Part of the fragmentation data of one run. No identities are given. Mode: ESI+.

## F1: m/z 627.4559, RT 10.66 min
90.9786; 250
158.9680; 503
216.9276; 700
226.9565; 989
317.1801; 426
342.2283; 271
351.2311; 308
380.2549; 326
389.2601; 693
409.2718; 356
438.2971; 340
447.3015; 741
467.3176; 569
496.3426; 389
496.8487; 252
505.3421; 428
563.3836; 535
609.4200; 655
609.7572; 270
621.4280; 545
624.4249; 323
625.5101; 999

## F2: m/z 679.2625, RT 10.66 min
226.9552; 61
337.1118; 494
338.1144; 105
365.1436; 999
366.1464; 218

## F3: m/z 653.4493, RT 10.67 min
226.9567; 31
337.1111; 999
338.1141; 209
339.1187; 31
628.7726; 763
629.1068; 799
629.4411; 429
629.7767; 171
630.1088; 57
651.4534; 70
651.7066; 95
653.4493; 88

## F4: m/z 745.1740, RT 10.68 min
158.9620; 5
226.9490; 13
265.9605; 10
380.2326; 5
389.2534; 5
409.2638; 6
409.7656; 5
438.2849; 9
467.3059; 7
467.8051; 5
496.3203; 11
583.8900; 6
621.4150; 5
679.4540; 5
699.4836; 12
742.5049; 6
743.5102; 6
745.1740; 999

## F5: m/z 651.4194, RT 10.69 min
337.1021; 820
338.1064; 183
628.4159; 43
628.7557; 909
629.0896; 999
629.4249; 659
629.7584; 234
630.0934; 79

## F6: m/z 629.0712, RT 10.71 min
628.0652; 20
628.3994; 22
628.5472; 6
628.6028; 10
628.7362; 919
628.9139; 5
629.0706; 999
629.4049; 659

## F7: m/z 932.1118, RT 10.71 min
505.3153; 7
621.3944; 8
679.4324; 7
737.4730; 6
930.6039; 20
932.1111; 999

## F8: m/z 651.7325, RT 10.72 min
337.0921; 654
338.0958; 118
628.7378; 999
629.0710; 968
629.4055; 691
629.7390; 327
630.0737; 106
630.4098; 34

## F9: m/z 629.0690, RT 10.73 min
447.2748; 5
629.0685; 999

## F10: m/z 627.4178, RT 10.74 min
216.9144; 360
226.9427; 418
313.1875; 295
331.1948; 319
371.2256; 309
380.2311; 401
389.2322; 679
409.2508; 702
438.2684; 621
447.2749; 999
467.2906; 483
467.7916; 338
496.3084; 532
505.3152; 690
563.3536; 706
621.3912; 894
622.3984; 317
624.3972; 355
625.4756; 405

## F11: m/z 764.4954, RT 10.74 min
158.9581; 8
175.1269; 5
216.9139; 8
226.9430; 19
380.2327; 9
409.2522; 6
438.2687; 12
467.2960; 5
496.3084; 13
525.3244; 6
554.3487; 7
583.3702; 6
612.3910; 6
737.4685; 5
744.8165; 42
745.1505; 46
745.4831; 23
745.8207; 12
746.1536; 6
760.8026; 6
761.1486; 16
761.4792; 10
761.8089; 6
762.4803; 7
764.4953; 999

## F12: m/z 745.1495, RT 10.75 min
129.9831; 6
158.9555; 9
226.9418; 34
265.9522; 23
268.9545; 6
401.9176; 7
409.2530; 10
419.2388; 14
438.2740; 8
467.2875; 10
496.3087; 8
525.3274; 7
554.3464; 13
563.3553; 7
628.7354; 13
629.0697; 13
699.4593; 8
701.5018; 6
702.1118; 6
703.4972; 17
737.4745; 7
741.4816; 11
741.8059; 7
741.9686; 6
742.4388; 7
742.9756; 7
743.2245; 6
743.4174; 6
743.5136; 13
745.1484; 999

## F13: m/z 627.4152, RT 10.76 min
226.9420; 501
313.1867; 295
331.1952; 276
380.2291; 257
389.2343; 626
409.2518; 528
438.2696; 343
438.7697; 285
447.2726; 856
467.2914; 333
496.3077; 417
505.3138; 787
525.3259; 284
563.3495; 597
621.3900; 999
624.3975; 294

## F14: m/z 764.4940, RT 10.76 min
157.0986; 5
216.9148; 6
226.9417; 17
409.2524; 7
438.2679; 10
438.7715; 5
467.2924; 8
496.3113; 11
525.3288; 8
554.3447; 5
737.4705; 5
744.8136; 37
745.1500; 38
745.4839; 22
745.8128; 13
760.8165; 7
761.1466; 8
761.4744; 10
761.7313; 5
764.4952; 999

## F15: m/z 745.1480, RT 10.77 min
129.9814; 6
158.9585; 17
216.9109; 6
226.9422; 36
265.9515; 32
313.1877; 7
345.2261; 6
351.2063; 6
362.9112; 6
419.2333; 7
438.2708; 6
467.2885; 14
467.7892; 6
496.3115; 11
496.8070; 7
525.3297; 6
621.4163; 6
628.7511; 13
629.0803; 9
629.4071; 9
703.4946; 9
704.5033; 8
738.4730; 6
741.4699; 14
741.7817; 6
741.8824; 7
742.4809; 10
742.5477; 8
742.9741; 8
743.4805; 9
745.1484; 999

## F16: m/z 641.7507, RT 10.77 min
117.0866; 450
157.0971; 190
175.1266; 380
216.9162; 182
226.9440; 195
313.1858; 291
331.1919; 150
342.2024; 155
351.2079; 211
371.2268; 235
380.2335; 298
389.2337; 727
390.2387; 220
409.2535; 309
409.7515; 166
429.2613; 153
438.2655; 223
438.7743; 324
447.2732; 999
448.2751; 262
467.2916; 156
496.3129; 283
505.3142; 952
506.3164; 162
525.3347; 241
561.3423; 195
563.3516; 749
564.3518; 419
621.3900; 920
622.3887; 394
638.4069; 173
638.7346; 650
639.0715; 503
639.3639; 331
639.4061; 463
639.8588; 180

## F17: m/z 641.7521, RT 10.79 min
99.0753; 189
115.0705; 161
117.0872; 325
157.0974; 234
175.1266; 228
226.9412; 173
233.1664; 164
313.1849; 292
317.1601; 237
331.1992; 349
371.2296; 260
380.2306; 318
380.7322; 250
389.2365; 952
409.2492; 216
429.2643; 156
438.2708; 270
438.7731; 206
447.2759; 999
448.2746; 341
467.2901; 248
496.3132; 269
496.8090; 175
505.3137; 959
506.3206; 215
561.3424; 148
563.3524; 852
564.3582; 351
621.3919; 839
622.3977; 302
638.4013; 201
638.7353; 691
639.0753; 756
639.3591; 343
639.4202; 406
639.8655; 212

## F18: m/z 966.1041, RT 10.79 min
931.6068; 999
932.1076; 909
932.6104; 479
933.1118; 248
933.6177; 60

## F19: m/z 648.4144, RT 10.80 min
337.0916; 448
338.0941; 75
628.7357; 999
629.0687; 919
629.4048; 403
629.7396; 189
630.0745; 57
648.4156; 331

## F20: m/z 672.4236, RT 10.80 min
90.9728; 29
129.9825; 82
158.9571; 78
197.9720; 34
226.9438; 204
265.9521; 121
333.1585; 28
385.2192; 145
387.2318; 27
389.2387; 30
403.2155; 28
419.2351; 37
445.2612; 29
628.7362; 870
629.0720; 699
629.4059; 483
629.7387; 287
630.0732; 111
647.4169; 74
647.7478; 49
648.0831; 230
648.4131; 233
648.7495; 110
649.0898; 46
652.1841; 31
668.7797; 27
669.4752; 99
669.9336; 28
670.1931; 37
670.4251; 47
670.4883; 70
670.6788; 42
672.4219; 999

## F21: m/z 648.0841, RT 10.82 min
337.0923; 554
338.0956; 79
628.7377; 999
629.0724; 859
629.4065; 471
629.7427; 174
630.0798; 34
648.0851; 732

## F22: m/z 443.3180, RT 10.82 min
179.0600; 38
315.0848; 52
333.0975; 39
371.1487; 18
389.1583; 81
440.4986; 25
441.2933; 26
443.3188; 999

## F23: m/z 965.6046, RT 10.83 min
226.9434; 46
931.6101; 922
932.1132; 999
932.6143; 588
933.1149; 262
933.6196; 102
961.6349; 142
962.1356; 100
962.6494; 45

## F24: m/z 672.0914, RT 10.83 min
129.9834; 79
158.9597; 126
197.9669; 48
216.9152; 32
226.9449; 236
265.9525; 211
345.1752; 41
385.2180; 155
386.2283; 61
389.2401; 35
628.5911; 41
628.7350; 606
629.0720; 639
629.4067; 322
629.7382; 159
630.0757; 55
642.4185; 32
647.4124; 87
647.7456; 122
648.0856; 697
648.4189; 698
648.4991; 35
648.7542; 291
649.0844; 110
651.9350; 60
652.9105; 54
653.7451; 44
668.4218; 62
668.7456; 42
669.0918; 53
669.3992; 33
669.4835; 104
670.1859; 60
670.4349; 128
670.4996; 57
672.0901; 999

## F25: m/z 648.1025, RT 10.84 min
226.9477; 12
337.1021; 314
338.1063; 44
628.7551; 369
629.0893; 325
629.4238; 176
629.7579; 68
630.0920; 20
648.1024; 999

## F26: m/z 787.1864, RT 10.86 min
226.9508; 44
764.1870; 875
764.5198; 999
764.8538; 598
765.1896; 347
765.5190; 157
765.8568; 65
783.5297; 37

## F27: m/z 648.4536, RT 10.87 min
226.9567; 7
337.1113; 208
338.1145; 25
438.2960; 8
467.3191; 7
505.3449; 6
628.7729; 166
629.1056; 131
629.4399; 78
629.7750; 23
630.1058; 7
648.4543; 999

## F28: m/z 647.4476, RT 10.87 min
226.9570; 45
337.1107; 999
338.1143; 72
438.2987; 41
447.2991; 32
467.3175; 46
496.3413; 49
505.3416; 37
563.3855; 55
628.7712; 669
629.1042; 690
629.4400; 282
629.7776; 80
647.4459; 627

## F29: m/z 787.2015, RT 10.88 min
226.9542; 40
764.2057; 801
764.5406; 999
764.8743; 721
765.2086; 349
765.5422; 164
765.8765; 68
785.5589; 32
785.6128; 33

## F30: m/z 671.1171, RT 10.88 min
129.9881; 40
158.9678; 39
226.9569; 79
265.9704; 51
628.7711; 116
629.1091; 96
629.4412; 39
647.4514; 104
647.7808; 95
648.1199; 999
648.4530; 985
648.7885; 675
649.1215; 398
649.4599; 135
649.7805; 36
651.7123; 37
668.4610; 35

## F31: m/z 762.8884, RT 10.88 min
158.9673; 242
216.9266; 495
226.9547; 999
351.2338; 254
352.9059; 239
380.2531; 289
409.2745; 346
438.2949; 486
438.7915; 346
447.2993; 340
467.3150; 430
496.3370; 423
496.8395; 321
505.3375; 273
525.3559; 460
525.8607; 225
554.3804; 387
583.4042; 225
612.4260; 229
679.4730; 241
737.5166; 413
744.8528; 311
745.1924; 216
759.5367; 294
759.6176; 316
760.7880; 248
761.0398; 428
761.2869; 215

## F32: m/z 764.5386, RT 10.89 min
226.9553; 11
409.2759; 7
438.2962; 9
447.3022; 5
467.3134; 10
496.3350; 8
525.3583; 6
583.4082; 6
745.1906; 5
764.5393; 999

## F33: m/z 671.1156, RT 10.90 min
226.9552; 65
265.9673; 38
628.7711; 31
629.1076; 40
647.4483; 51
647.7814; 60
648.1194; 937
648.4540; 999
648.7877; 739
649.1223; 307
649.4595; 124
649.7921; 55

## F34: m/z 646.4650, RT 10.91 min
313.2052; 67
331.2157; 71
337.1107; 999
371.2477; 65
380.2537; 140
389.2565; 124
409.2729; 153
409.7763; 81
438.2952; 123
438.7958; 75
447.2992; 171
467.3130; 89
467.8253; 88
496.3365; 95
496.8433; 83
505.3424; 164
563.3811; 74
621.4303; 139
628.7690; 309
629.1045; 143

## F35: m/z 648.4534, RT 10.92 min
337.1106; 57
338.1129; 6
621.4259; 6
628.7717; 10
629.1053; 9
648.4534; 999

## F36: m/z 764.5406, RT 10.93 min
226.9556; 8
409.2744; 8
438.3010; 7
496.3363; 6
764.5394; 999

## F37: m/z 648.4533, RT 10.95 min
337.1108; 38
338.1130; 6
648.4531; 999

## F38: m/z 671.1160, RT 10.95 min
648.1193; 937
648.4536; 999
648.7876; 709
649.1216; 339
649.4574; 125

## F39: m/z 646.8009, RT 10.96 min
117.0934; 89
337.1109; 999
380.2509; 128
389.2573; 179
409.2779; 183
409.7739; 86
438.2983; 167
447.2998; 234
467.3211; 200
496.3435; 103
505.3404; 168
525.3641; 85
563.3873; 175
621.4280; 158
629.0999; 85

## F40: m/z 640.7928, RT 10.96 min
117.0919; 154
157.1049; 119
175.1353; 98
186.1273; 75
226.9573; 86
233.1774; 96
313.2072; 81
322.2061; 77
331.2169; 81
342.2271; 73
351.2356; 166
351.7315; 109
371.2462; 115
380.2524; 190
380.7596; 101
389.2567; 219
390.2584; 112
409.2757; 300
409.7729; 153
438.2947; 278
438.7997; 95
447.3035; 348
448.3063; 83
467.3188; 275
467.8195; 147
487.3294; 117
496.3373; 193
496.8388; 166
525.3573; 142
525.8609; 79
563.3911; 114
638.1021; 980
638.4366; 999
638.7725; 705
638.9490; 69
639.1064; 321

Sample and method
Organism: Homo sapiens
MS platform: impact
Study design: Untargeted LC-MS/MS metabolomics of human urine and stool samples from people with type 1 diabetes and non-diabetic controls, with normal or overweight status. The design supports comparing disease groups and body-weight groups.
Method: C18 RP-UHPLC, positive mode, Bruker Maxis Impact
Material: Stool
Title: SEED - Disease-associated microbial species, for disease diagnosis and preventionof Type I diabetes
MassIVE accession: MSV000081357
